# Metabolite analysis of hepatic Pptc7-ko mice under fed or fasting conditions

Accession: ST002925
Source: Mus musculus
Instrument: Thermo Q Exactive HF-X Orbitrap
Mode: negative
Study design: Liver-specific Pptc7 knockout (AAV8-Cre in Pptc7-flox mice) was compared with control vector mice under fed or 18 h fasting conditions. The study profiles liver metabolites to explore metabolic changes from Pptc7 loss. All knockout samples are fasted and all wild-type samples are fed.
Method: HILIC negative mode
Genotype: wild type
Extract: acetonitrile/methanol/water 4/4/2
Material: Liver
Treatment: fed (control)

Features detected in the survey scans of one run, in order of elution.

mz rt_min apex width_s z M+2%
178.9624 11.07 3.0e6 4 - -
88.9870 11.07 1.8e6 5 - -
271.9247 11.07 1.7e6 4 1 -
280.0115 11.07 1.6e6 4 - -
152.0014 11.07 1.5e6 4 - -
216.9089 11.07 1.4e6 3 - -
536.0687 11.07 1.1e6 4 - -
415.0661 11.07 1.1e6 2 - -
76.9689 11.07 1.0e6 18 - -
408.8691 11.07 9.2e5 3 - -
158.9381 11.07 8.7e5 27 - -
339.0753 11.07 8.4e5 5 - -
350.8984 11.07 6.8e5 5 - -
338.8947 11.07 6.4e5 12 - -
116.9819 11.07 6.0e5 5 - -
137.9856 11.07 5.6e5 25 - -
332.1098 11.08 3.9e6 4 1 -
129.0184 11.08 3.7e6 4 - -
317.0988 11.08 3.5e6 2 1 -
303.0832 11.08 1.9e6 5 1 -
85.0284 11.08 1.6e6 4 - -
351.1050 11.08 1.5e6 4 - -
283.0490 11.08 1.4e6 5 - -
290.9942 11.08 1.1e6 6 - -
426.8796 11.08 9.5e5 6 - -
267.0273 11.08 7.1e5 4 - -
378.0975 11.08 5.8e5 4 - -
174.0876 11.09 4.8e6 4 1 -
131.0817 11.09 4.1e6 4 - -
334.0266 11.09 1.4e6 4 - -
214.0481 11.09 1.3e6 4 - -
114.9352 11.09 9.6e5 15 - -
298.0694 11.09 7.9e5 4 - -
219.0505 11.09 7.6e5 4 - -
209.9336 11.09 6.1e5 5 - -
208.9340 11.10 5.2e6 6 - -
142.0500 11.10 4.7e6 5 1 -
116.0707 11.10 4.3e6 4 1 -
313.9308 11.10 3.3e6 2 - -
182.0427 11.10 2.7e6 4 1 -
157.0133 11.10 2.1e6 3 - -
210.9310 11.10 2.0e6 5 - -
146.9650 11.10 1.4e6 6 - -
412.0039 11.10 1.3e6 3 - -
236.9527 11.10 1.1e6 2 - -
286.9116 11.10 8.6e5 3 - -
237.9500 11.10 7.7e5 3 - -
155.1243 11.10 6.2e5 5 - -
98.0601 11.10 5.9e5 4 - -
91.0291 11.11 1.2e6 6 - -
435.1186 11.11 7.4e5 4 - -
171.0404 11.11 7.2e5 6 - -
474.8423 11.11 7.1e5 4 - -
363.0982 11.11 6.5e5 6 - -
564.0635 11.11 5.4e5 4 - -
271.0570 11.12 4.6e6 4 1 -
185.0561 11.12 2.1e6 5 - -
213.0164 11.12 1.4e6 13 - -
133.0426 11.12 7.5e5 23 - -
274.1044 11.12 7.4e5 4 - -
96.0081 11.12 7.2e5 5 - -
557.0800 11.12 5.9e5 5 - -
322.6526 11.13 1.4e6 4 - -
132.9860 11.13 8.5e5 17 - -
323.3993 11.13 7.2e5 5 - -
323.4116 11.13 6.1e5 3 - -
345.0101 11.14 2.9e6 3 1 -
113.9356 11.14 2.3e6 3 - -
707.0316 11.14 1.8e6 3 - -
243.0271 11.14 1.7e6 4 - -
280.0226 11.14 1.2e6 3 - -
436.9729 11.14 9.6e5 2 - -
211.0009 11.14 7.8e5 3 - -
420.9955 11.14 7.7e5 4 - -
321.0048 11.14 7.5e5 4 - -
457.0505 11.14 6.1e5 2 - -
259.0222 11.14 5.9e5 4 - -
630.1125 11.14 5.8e5 3 - -
588.0750 11.15 5.1e6 3 1 -
496.9938 11.15 4.1e6 3 1 8
556.9605 11.15 2.5e6 4 1 15
574.9710 11.15 2.5e6 4 1 -
269.0334 11.15 1.6e6 8 - -
91.0291 11.15 1.3e6 6 - -
500.9309 11.15 1.2e6 3 - -
669.0463 11.15 1.2e6 2 - -
652.9484 11.15 1.1e6 4 - -
405.0314 11.15 1.1e6 5 - -
275.0231 11.15 1.0e6 3 - -
504.9795 11.15 9.4e5 3 - -
582.9574 11.15 6.7e5 3 - -
116.9275 11.16 5.3e6 17 - -
239.0227 11.16 4.8e6 3 1 -
457.0031 11.16 1.0e6 2 - -
440.9049 11.17 3.0e6 4 1 18
404.8839 11.17 1.6e6 3 1 -
422.8954 11.17 1.6e6 4 1 -
554.9543 11.17 1.5e6 4 - -
192.9876 11.17 1.4e6 3 - -
518.8822 11.17 8.2e5 2 - -
286.9471 11.17 5.8e5 4 - -
414.1073 11.17 5.8e5 4 - -
196.8941 11.18 3.2e6 4 - -
376.9262 11.18 3.0e6 3 - -
170.9512 11.18 3.0e6 4 - -
248.9289 11.18 3.0e6 4 - -
190.9512 11.18 2.5e6 3 - -
211.9097 11.18 1.7e6 3 - -
370.9128 11.18 1.5e6 4 - -
242.9362 11.18 1.1e6 3 - -
292.9362 11.18 1.1e6 4 - -
244.9595 11.18 9.3e5 2 - -
173.9801 11.18 8.5e5 4 - -
355.0881 11.18 8.4e5 6 - -
285.9497 11.18 8.3e5 3 - -
178.8836 11.18 8.3e5 3 - -
208.9155 11.18 8.0e5 3 - -
80.9622 11.18 7.2e5 3 - -
460.0254 11.18 6.6e5 3 - -
370.0809 11.18 6.1e5 5 - -
206.9724 11.18 5.8e5 3 - -
231.0870 11.18 5.5e5 3 - -
420.8884 11.19 4.9e6 3 1 -
156.9355 11.19 3.4e6 3 - -
360.9216 11.19 2.9e6 2 - -
283.9440 11.19 2.3e6 3 - -
300.9548 11.19 1.9e6 3 - -
284.9411 11.19 1.8e6 3 - -
366.8649 11.19 1.3e6 4 - -
286.9627 11.19 1.0e6 3 - -
378.9326 11.19 1.0e6 3 - -
279.5662 11.19 7.3e5 4 - -
142.9976 11.19 6.7e5 6 - -
438.8985 11.19 6.1e5 2 - -
480.8546 11.19 5.8e5 3 - -
601.0089 11.20 4.7e6 4 - -
313.0596 11.20 3.0e6 3 1 -
140.9602 11.20 1.9e6 3 - -
296.0441 11.20 1.0e6 3 - -
135.9700 11.20 9.6e5 43 - -
330.9698 11.20 6.5e5 4 - -
307.9878 11.20 6.0e5 3 - -
200.9932 11.20 5.9e5 3 - -
207.0140 11.20 5.9e5 9 - -
386.0331 11.21 5.1e6 4 1 12
174.9366 11.21 4.7e6 3 - -
113.0234 11.21 4.5e6 3 - -
117.0183 11.21 4.2e6 16 - -
560.1402 11.21 3.1e6 6 1 -
657.0040 11.21 2.6e6 3 1 -
541.0937 11.21 9.0e5 3 - -
492.0664 11.21 9.0e5 4 - -
99.0077 11.21 8.7e5 5 - -
622.9912 11.21 6.8e5 4 - -
135.0289 11.22 2.6e6 11 - -
290.0881 11.22 2.5e6 4 1 -
376.4932 11.22 2.2e6 3 2 -
386.9832 11.22 1.9e6 4 2 -
252.9144 11.22 1.4e6 4 - -
188.0558 11.22 8.5e5 5 - -
340.9962 11.22 8.5e5 2 - -
312.8556 11.22 7.1e5 4 - -
227.0321 11.22 5.7e5 3 - -
370.8684 11.23 4.9e6 3 1 18
236.9875 11.23 4.3e6 8 - -
246.0615 11.23 3.3e6 3 - -
581.9767 11.23 3.1e6 4 1 -
165.0396 11.23 2.6e6 9 - -
209.0297 11.23 2.1e6 8 - -
485.9885 11.23 2.0e6 3 1 -
241.0019 11.23 1.3e6 7 - -
235.9911 11.23 1.2e6 4 - -
314.9651 11.23 1.1e6 3 - -
228.0508 11.23 9.9e5 3 - -
337.0578 11.23 8.4e5 6 - -
467.9765 11.23 7.3e5 4 - -
235.0455 11.23 6.4e5 6 - -
353.0390 11.23 5.9e5 2 - -
356.8813 11.23 5.8e5 4 - -
448.0038 11.24 5.2e6 4 1 -
187.1080 11.24 3.2e6 4 - -
136.9902 11.24 1.9e6 46 - -
217.0713 11.24 9.2e5 3 - -
430.8351 11.24 7.2e5 3 - -
203.0553 11.24 5.7e5 3 - -
525.9810 11.24 5.6e5 3 - -
219.0506 11.25 6.2e5 5 - -
232.0456 11.25 6.1e5 3 - -
324.9547 11.25 5.9e5 5 - -
369.0214 11.25 5.7e5 3 - -
327.9602 11.25 4.1e6 6 - -
328.9565 11.25 3.1e6 6 - -
342.9657 11.25 2.8e6 4 - -
205.0348 11.25 2.3e6 7 - -
386.9277 11.25 1.9e6 6 - -
407.0058 11.25 1.8e6 3 1 -
282.9986 11.25 1.6e6 4 - -
146.0813 11.25 1.3e6 5 - -
502.9944 11.25 1.3e6 3 - -
91.0291 11.25 1.1e6 3 - -
